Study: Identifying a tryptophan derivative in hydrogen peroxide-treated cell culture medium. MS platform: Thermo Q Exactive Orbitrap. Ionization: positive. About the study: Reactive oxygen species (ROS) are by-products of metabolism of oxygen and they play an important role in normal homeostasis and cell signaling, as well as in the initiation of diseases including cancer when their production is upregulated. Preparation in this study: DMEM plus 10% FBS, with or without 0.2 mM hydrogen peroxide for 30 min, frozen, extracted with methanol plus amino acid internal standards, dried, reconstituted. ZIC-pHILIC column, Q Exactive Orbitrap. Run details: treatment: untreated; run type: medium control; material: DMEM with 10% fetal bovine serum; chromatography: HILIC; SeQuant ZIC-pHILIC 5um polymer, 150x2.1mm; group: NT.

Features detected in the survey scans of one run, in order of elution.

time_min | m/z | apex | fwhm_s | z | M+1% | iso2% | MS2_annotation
17.45 | 115.0868 | 6.9e5 | 29 | - | - | - |
17.98 | 161.1281 | 3.7e6 | 24 | 1 | 7 | 4 | C7H17N2O2+
17.98 | 144.1017 | 8.2e5 | 24 | 1 | 5 | - |
18.00 | 100.1124 | 7.6e5 | 83 | 1 | 5 | - |
18.19 | 246.1806 | 9.0e5 | 22 | 1 | 8 | - |
19.00 | 147.1124 | 1.8e7 | 26 | 1 | 7 | - |
19.00 | 358.1993 | 4.9e5 | 20 | 1 | 13 | - |
19.02 | 84.0813 | 1.5e6 | 24 | 1 | 5 | - |
19.05 | 130.0861 | 6.0e6 | 26 | 1 | 6 | - |
19.05 | 155.1265 | 5.4e6 | 24 | - | - | - |
19.05 | 137.1032 | 1.5e6 | 24 | - | - | - |
19.05 | 169.0943 | 8.9e5 | 23 | - | - | - |
19.11 | 90.0950 | 6.6e5 | 26 | - | - | - |
20.07 | 175.1184 | 3.3e7 | 36 | 1 | 7 | - |
20.09 | 185.1266 | 2.9e7 | 35 | 1 | 0 | - |
20.09 | 176.1157 | 4.1e5 | 29 | - | - | - |
20.11 | 184.1236 | 1.2e6 | 35 | - | - | - |
20.22 | 123.0403 | 1.2e6 | 572 | - | - | - |
20.27 | 164.0665 | 6.1e5 | 546 | 1 | 9 | - |
20.58 | 139.0176 | 1.1e6 | 575 | - | - | - |
22.96 | 300.6443 | 4.1e5 | 281 | - | - | - |
23.12 | 97.9917 | 6.2e5 | 562 | 1 | 2 | - |
23.12 | 143.0394 | 5.9e5 | 227 | 1 | 3 | - |
24.02 | 234.0764 | 8.8e5 | 228 | - | - | - |
24.25 | 146.9800 | 8.6e5 | 40 | - | - | - |
24.35 | 128.9262 | 6.6e5 | 5 | - | - | - |
24.35 | 128.9790 | 5.7e5 | 13 | - | - | - |
24.45 | 128.9795 | 2.1e6 | 11 | - | - | - |
24.48 | 168.9847 | 5.1e5 | 33 | - | - | - |
24.48 | 234.9812 | 4.3e5 | 14 | - | - | - |
24.59 | 128.9265 | 2.7e6 | 23 | - | - | - |
24.59 | 527.8853 | 7.0e5 | 28 | - | - | - |
24.59 | 234.8511 | 4.9e5 | 26 | - | - | - |
24.59 | 403.8845 | 4.8e5 | 29 | - | - | - |
24.59 | 168.9052 | 4.8e5 | 19 | - | - | - |
24.66 | 212.9351 | 5.5e6 | 35 | 1 | 2 | - |
24.66 | 128.9794 | 2.9e6 | 10 | - | - | - |
24.66 | 274.9349 | 2.9e6 | 38 | 1 | 5 | 2 |
24.66 | 129.0327 | 7.4e5 | 10 | - | - | - |
24.66 | 128.8732 | 5.3e5 | 20 | - | - | - |
24.66 | 234.9833 | 5.0e5 | 25 | - | - | - |
24.69 | 168.9454 | 4.7e7 | 38 | 1 | 1 | - |
24.69 | 296.9171 | 2.0e7 | 36 | 1 | 3 | 2 |
24.69 | 380.8989 | 1.5e7 | 32 | 1 | 4 | 2 |
24.69 | 526.8817 | 1.1e7 | 31 | - | - | - |
24.69 | 464.8815 | 8.1e6 | 31 | 1 | 6 | 3 |
24.69 | 548.8636 | 7.9e6 | 27 | 1 | 8 | 3 |
24.69 | 610.8639 | 4.8e6 | 27 | 1 | 8 | 5 |
24.69 | 358.9172 | 4.5e6 | 33 | 1 | 5 | - |
24.69 | 252.9274 | 3.9e6 | 33 | - | - | - |
24.69 | 800.8100 | 3.7e6 | 26 | 1 | 12 | 5 |
24.69 | 778.8282 | 2.8e6 | 26 | 1 | 9 | 6 |
24.69 | 442.8995 | 2.7e6 | 29 | 1 | 6 | 4 |
24.69 | 654.8277 | 2.6e6 | 26 | 1 | 12 | 4 |
24.69 | 884.7919 | 2.4e6 | 24 | 1 | 14 | 5 |
24.69 | 592.8274 | 1.5e6 | 26 | 1 | 9 | - |
24.69 | 842.8009 | 1.4e6 | 24 | 1 | 18 | - |
24.69 | 676.8096 | 1.4e6 | 26 | 1 | 10 | - |
24.69 | 705.8368 | 1.4e6 | 26 | 1 | 12 | - |
24.69 | 663.8458 | 1.3e6 | 26 | 1 | 15 | - |
24.69 | 769.8099 | 1.1e6 | 22 | 1 | 16 | - |
24.69 | 946.7924 | 1.0e6 | 27 | 1 | 15 | - |
24.69 | 614.8094 | 1.0e6 | 26 | 1 | 8 | - |
24.69 | 822.7918 | 1.0e6 | 24 | - | - | - |
24.69 | 590.8547 | 9.8e5 | 26 | - | - | - |
24.69 | 420.8656 | 8.7e5 | 27 | - | - | - |
24.69 | 811.8007 | 8.3e5 | 22 | 1 | 17 | - |
24.69 | 873.8014 | 7.9e5 | 22 | 1 | 15 | - |
24.69 | 169.9796 | 6.6e5 | 33 | - | - | - |
24.69 | 915.7922 | 6.3e5 | 22 | 1 | 21 | - |
24.69 | 937.7735 | 5.9e5 | 22 | 1 | 25 | - |
24.69 | 354.8939 | 5.7e5 | 27 | - | - | - |
24.69 | 612.8366 | 5.6e5 | 26 | 1 | 10 | - |
24.69 | 804.7558 | 4.2e5 | 24 | - | - | - |
24.69 | 780.8010 | 4.1e5 | 22 | - | - | - |
24.69 | 234.8529 | 4.0e5 | 21 | - | - | - |
24.69 | 782.7737 | 3.9e5 | 27 | - | - | - |
24.72 | 128.9532 | 2.3e8 | 38 | 1 | 1 | 1 |
24.72 | 234.9170 | 5.9e7 | 36 | 1 | 2 | 1 |
24.72 | 274.9091 | 3.5e7 | 33 | 1 | 2 | 1 |
24.72 | 318.8990 | 2.0e7 | 32 | 1 | 3 | 1 |
24.72 | 340.8809 | 1.7e7 | 32 | 1 | 3 | 2 |
24.72 | 402.8811 | 1.0e7 | 31 | - | - | - |
24.72 | 380.8733 | 9.1e6 | 28 | 1 | 3 | 2 |
24.72 | 486.8632 | 6.6e6 | 27 | 1 | 6 | 3 |
24.72 | 632.8458 | 6.4e6 | 27 | 1 | 9 | 4 |
24.72 | 446.8448 | 6.3e6 | 27 | 1 | 4 | - |
24.72 | 716.8278 | 5.7e6 | 26 | 1 | 9 | 4 |
24.72 | 424.8629 | 5.1e6 | 27 | 1 | 5 | - |
24.72 | 208.9379 | 4.5e6 | 34 | - | - | - |
24.72 | 694.8461 | 4.2e6 | 27 | 1 | 10 | 5 |
24.72 | 570.8456 | 4.0e6 | 27 | 1 | 7 | 4 |
24.72 | 486.8374 | 3.1e6 | 26 | - | - | - |
24.72 | 552.8090 | 2.6e6 | 27 | 1 | 7 | 2 |
24.72 | 508.8454 | 2.2e6 | 26 | 1 | 7 | - |
24.72 | 738.8098 | 1.7e6 | 24 | - | - | - |
24.72 | 674.8368 | 1.6e6 | 26 | 1 | 11 | - |
24.72 | 530.8272 | 1.4e6 | 26 | 1 | 6 | 4 |
24.72 | 314.9015 | 1.4e6 | 32 | 1 | 5 | - |
24.72 | 862.8102 | 1.4e6 | 26 | 1 | 11 | 7 |
24.72 | 968.7741 | 1.3e6 | 24 | 1 | 19 | 8 |
24.72 | 747.8280 | 1.1e6 | 27 | 1 | 18 | - |
24.72 | 685.8277 | 1.1e6 | 24 | 1 | 13 | - |
24.72 | 621.8548 | 1.1e6 | 27 | 1 | 10 | - |
24.72 | 105.0426 | 1.1e6 | 27 | 1 | 7 | - |
24.72 | 643.8366 | 1.1e6 | 26 | 1 | 14 | - |
24.72 | 727.8187 | 1.0e6 | 24 | - | - | - |
24.72 | 789.8192 | 9.3e5 | 24 | 1 | 16 | - |
24.72 | 358.8913 | 8.7e5 | 27 | - | - | - |
24.72 | 636.7913 | 8.7e5 | 26 | 1 | 10 | - |
24.72 | 698.7911 | 8.7e5 | 26 | 1 | 10 | - |
24.72 | 926.7829 | 8.7e5 | 24 | 1 | 18 | - |
24.72 | 592.8015 | 8.3e5 | 26 | 1 | 7 | 20 |
24.72 | 831.8099 | 8.2e5 | 24 | 1 | 25 | - |
24.72 | 895.7826 | 7.4e5 | 21 | 1 | 13 | - |
24.72 | 853.7917 | 7.0e5 | 24 | 1 | 21 | - |
24.72 | 906.7741 | 6.8e5 | 24 | 1 | 25 | - |
24.72 | 696.8189 | 5.7e5 | 24 | 1 | 15 | - |
24.72 | 760.7916 | 5.2e5 | 24 | - | - | - |
24.72 | 720.7734 | 5.0e5 | 26 | - | - | - |
24.72 | 559.8544 | 4.8e5 | 29 | - | - | - |
24.72 | 957.7825 | 4.6e5 | 20 | - | - | - |
24.72 | 864.7824 | 4.5e5 | 22 | - | - | - |
24.72 | 541.8181 | 4.5e5 | 24 | - | - | - |
24.72 | 707.8092 | 4.4e5 | 21 | - | - | - |
24.72 | 623.8277 | 4.2e5 | 21 | - | - | - |
24.72 | 581.8363 | 3.9e5 | 26 | - | - | - |
24.72 | 665.8185 | 3.9e5 | 24 | - | - | - |
24.72 | 990.7556 | 3.9e5 | 22 | 1 | 17 | - |
24.76 | 106.9718 | 3.0e6 | 42 | - | - | - |
24.76 | 128.9267 | 2.7e6 | 10 | - | - | - |
24.76 | 128.9806 | 1.9e6 | 22 | - | - | - |
24.76 | 758.8189 | 1.6e6 | 24 | 1 | 11 | - |
24.76 | 601.8457 | 8.8e5 | 26 | 1 | 18 | - |
24.76 | 658.7730 | 8.6e5 | 26 | 1 | 9 | - |
24.76 | 579.8639 | 7.2e5 | 27 | - | - | - |
24.76 | 303.5217 | 5.0e5 | 14 | - | - | - |
24.88 | 128.9799 | 2.6e6 | 28 | - | - | - |
24.90 | 128.9269 | 2.1e6 | 5 | - | - | - |
24.95 | 128.9267 | 1.8e6 | 10 | - | - | - |
24.97 | 128.9804 | 1.4e6 | 6 | - | - | - |
25.01 | 128.9801 | 1.3e6 | 4 | - | - | - |
25.40 | 144.9272 | 1.8e6 | 14 | 1 | 1 | 6 |
25.57 | 78.9562 | 1.6e6 | 41 | - | - | - |
25.60 | 162.8991 | 7.5e5 | 31 | - | - | - |
25.67 | 160.9009 | 5.5e6 | 31 | - | - | - |
25.69 | 298.8125 | 4.7e5 | 24 | - | - | - |
25.73 | 176.8748 | 2.4e7 | 20 | 1 | 1 | 23 |
25.73 | 94.9300 | 1.9e7 | 24 | - | - | - |
25.73 | 96.9280 | 3.0e6 | 24 | - | - | - |
25.73 | 232.8410 | 1.0e6 | 18 | - | - | - |
25.73 | 138.9192 | 8.0e5 | 24 | - | - | - |
25.75 | 250.0502 | 2.3e6 | 46 | 1 | 6 | 2 |
25.75 | 276.8306 | 1.4e6 | 18 | 1 | 3 | 25 |
25.75 | 314.7863 | 8.5e5 | 17 | 1 | 2 | 34 |
25.75 | 216.8672 | 6.8e5 | 25 | - | - | - |
25.75 | 376.7865 | 6.7e5 | 17 | 1 | 4 | 35 |
25.75 | 338.8308 | 5.2e5 | 17 | - | - | - |
26.27 | 144.9273 | 8.0e5 | 29 | - | - | - |
